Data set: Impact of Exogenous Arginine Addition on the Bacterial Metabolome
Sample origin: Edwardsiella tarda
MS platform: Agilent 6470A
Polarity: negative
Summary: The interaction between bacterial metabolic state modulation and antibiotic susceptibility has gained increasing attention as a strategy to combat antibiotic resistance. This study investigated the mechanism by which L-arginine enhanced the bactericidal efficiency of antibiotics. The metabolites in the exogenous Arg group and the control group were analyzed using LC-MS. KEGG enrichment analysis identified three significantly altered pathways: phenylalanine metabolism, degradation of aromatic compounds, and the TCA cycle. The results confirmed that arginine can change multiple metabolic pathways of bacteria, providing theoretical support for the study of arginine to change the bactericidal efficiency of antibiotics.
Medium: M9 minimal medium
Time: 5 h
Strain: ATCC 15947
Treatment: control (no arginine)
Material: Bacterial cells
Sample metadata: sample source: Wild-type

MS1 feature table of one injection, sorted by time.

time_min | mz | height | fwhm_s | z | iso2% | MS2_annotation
8.49 | 453.1307 | 8.0e6 | 2 | - | - |
8.49 | 447.4225 | 7.9e6 | 3 | - | - |
8.50 | 450.2624 | 2.9e9 | 5 | 1 | 4 |
8.50 | 253.2170 | 1.9e8 | 5 | 1 | 1 |
8.50 | 901.5335 | 9.2e7 | 4 | 1 | 13 |
8.50 | 112.5656 | 3.3e7 | 5 | - | - |
8.50 | 550.1869 | 3.2e7 | 4 | 1 | 10 |
8.50 | 112.5680 | 1.3e7 | 4 | - | - |
8.50 | 1326.7872 | 7.1e6 | 4 | 1 | 29 |
8.50 | 438.2617 | 6.9e6 | 6 | 1 | - |
8.50 | 214.0476 | 5.9e6 | 7 | - | - |
8.51 | 455.2411 | 3.9e8 | 6 | 1 | 5 |
8.51 | 112.8162 | 6.8e6 | 6 | - | - |
8.51 | 897.4995 | 6.3e6 | 5 | 1 | 10 |
8.53 | 923.5151 | 6.5e6 | 3 | 1 | 18 |
8.53 | 612.3149 | 4.4e7 | 6 | 1 | 7 | C27H51NO12P-
8.56 | 309.1735 | 1.4e7 | 6 | 1 | - |
8.59 | 112.9843 | 4.4e7 | 7 | 1 | 1 |
8.59 | 180.9719 | 6.9e6 | 6 | - | - |
8.60 | 248.9599 | 1.1e7 | 6 | 1 | - |
8.60 | 174.9549 | 8.7e6 | 6 | 1 | - |
8.60 | 316.9470 | 8.3e6 | 7 | 1 | 3 |
8.62 | 381.2047 | 5.3e7 | 5 | 1 | 3 | C17H34O7P-
8.62 | 311.1681 | 2.6e7 | 12 | 1 | 4 | C17H27O3S-
8.62 | 452.2409 | 6.9e6 | 6 | 1 | - |
8.63 | 100.9322 | 1.3e7 | 14 | - | - |
8.65 | 518.2492 | 6.8e7 | 4 | 1 | - |
8.65 | 586.2371 | 1.0e7 | 5 | 1 | 6 |
8.68 | 453.1322 | 9.6e6 | 5 | - | - |
8.68 | 447.4184 | 9.6e6 | 4 | - | - |
8.68 | 451.3021 | 8.1e6 | 6 | - | - |
8.69 | 450.2626 | 4.1e9 | 5 | 1 | 4 |
8.69 | 901.5342 | 2.1e8 | 4 | 1 | 15 |
8.69 | 550.1868 | 4.6e7 | 5 | 1 | 10 |
8.69 | 112.5655 | 4.5e7 | 6 | - | - |
8.69 | 112.5680 | 1.8e7 | 6 | - | - |
8.69 | 1352.8032 | 1.4e7 | 4 | 1 | 31 |
8.69 | 112.8163 | 9.5e6 | 6 | - | - |
8.70 | 253.2169 | 1.0e8 | 6 | 1 | 2 |
8.70 | 466.2560 | 1.8e7 | 4 | 1 | - | C21H41NO8P-
8.70 | 100.1709 | 6.2e6 | 4 | - | - |
8.70 | 438.2619 | 2.9e7 | 6 | 1 | 4 |
8.71 | 923.5149 | 1.0e7 | 7 | - | - |
8.73 | 481.2571 | 1.1e9 | 4 | 1 | 5 |
8.73 | 455.2410 | 3.2e8 | 4 | 1 | 4 |
8.73 | 353.1999 | 1.3e7 | 4 | 1 | - |
8.73 | 120.3142 | 1.3e7 | 4 | - | - |
8.73 | 932.5282 | 1.2e7 | 3 | 1 | 15 |
8.73 | 478.2565 | 7.6e6 | 12 | 1 | - |
8.75 | 130.9429 | 5.6e7 | 96 | - | - |
8.76 | 132.9221 | 1.4e7 | 113 | - | - |
8.76 | 549.2441 | 8.1e6 | 3 | 1 | - |
8.77 | 846.4911 | 3.4e7 | 4 | 1 | 13 |
8.77 | 395.2596 | 1.3e7 | 8 | - | - |
8.77 | 452.2409 | 8.1e6 | 4 | 1 | - |
8.77 | 868.4727 | 6.3e6 | 4 | 1 | 14 |
8.77 | 395.2770 | 5.9e6 | 5 | - | - |
8.77 | 381.2043 | 4.3e7 | 6 | 1 | 4 | C17H34O7P-
8.77 | 395.0686 | 1.8e7 | 4 | 1 | 5 |
8.79 | 227.2011 | 3.9e8 | 8 | 1 | 1 |
8.79 | 791.4488 | 6.2e7 | 6 | 1 | 11 | C36H73O14P2-
8.79 | 495.1438 | 6.8e6 | 8 | 1 | 17 |
8.79 | 395.2202 | 3.9e9 | 8 | 1 | 3 | C18H36O7P-
8.79 | 813.4307 | 1.5e7 | 6 | 1 | - |
8.80 | 476.2765 | 8.9e6 | 4 | 1 | - | LPE 18:2, C23H44NO7P [M-H]-
8.81 | 397.5817 | 1.0e7 | 2 | - | - |
8.81 | 392.8797 | 1.0e7 | 2 | - | - |
8.81 | 185.0209 | 9.9e6 | 8 | - | - |
8.82 | 463.2076 | 1.5e8 | 11 | 1 | 4 | C19H37NaO9P-
8.82 | 531.1946 | 1.4e7 | 11 | 1 | 6 |
8.83 | 599.1818 | 6.6e6 | 11 | - | - |
8.84 | 395.3745 | 1.4e7 | 4 | - | - |
8.84 | 803.4482 | 8.7e6 | 5 | 1 | 11 |
8.84 | 152.9945 | 6.7e6 | 10 | - | - |
8.85 | 407.2193 | 1.0e8 | 5 | 1 | 3 |
8.86 | 626.3315 | 1.4e8 | 6 | 1 | 7 |
8.87 | 397.5760 | 9.5e6 | 4 | - | - |
8.87 | 392.8856 | 9.3e6 | 4 | - | - |
8.88 | 248.9597 | 8.6e6 | 12 | 1 | - |
8.90 | 438.2622 | 1.0e8 | 5 | 1 | 4 |
8.90 | 316.9469 | 6.2e6 | 14 | - | - |
8.91 | 112.9843 | 4.1e7 | 8 | 1 | - |
8.91 | 596.3202 | 2.2e7 | 5 | 1 | 6 |
8.91 | 174.9549 | 6.0e6 | 12 | - | - |
8.93 | 549.2435 | 9.7e6 | 4 | 1 | - | C23H43NaO11P-
8.94 | 492.2715 | 1.4e7 | 4 | 1 | 7 |
8.94 | 536.2977 | 1.1e7 | 4 | 1 | - |
8.94 | 521.2979 | 5.9e6 | 5 | - | - |
8.95 | 481.2572 | 7.6e8 | 5 | 1 | 5 |
8.95 | 120.3141 | 8.4e6 | 5 | - | - |
8.95 | 614.3299 | 7.5e6 | 5 | 1 | - |
8.95 | 877.4857 | 5.8e6 | 4 | 1 | - |
8.96 | 532.2646 | 3.7e7 | 4 | 1 | 4 |
8.97 | 395.2328 | 1.6e8 | 4 | - | - |
8.97 | 882.4884 | 6.4e6 | 4 | 1 | 12 |
8.97 | 791.4486 | 5.0e7 | 4 | 1 | 10 |
8.97 | 395.2511 | 3.2e7 | 4 | - | - |
8.98 | 860.5069 | 9.6e7 | 4 | 1 | 12 |
8.98 | 116.0694 | 4.7e7 | 3 | - | - |
8.98 | 495.1443 | 1.8e7 | 3 | 1 | 9 |
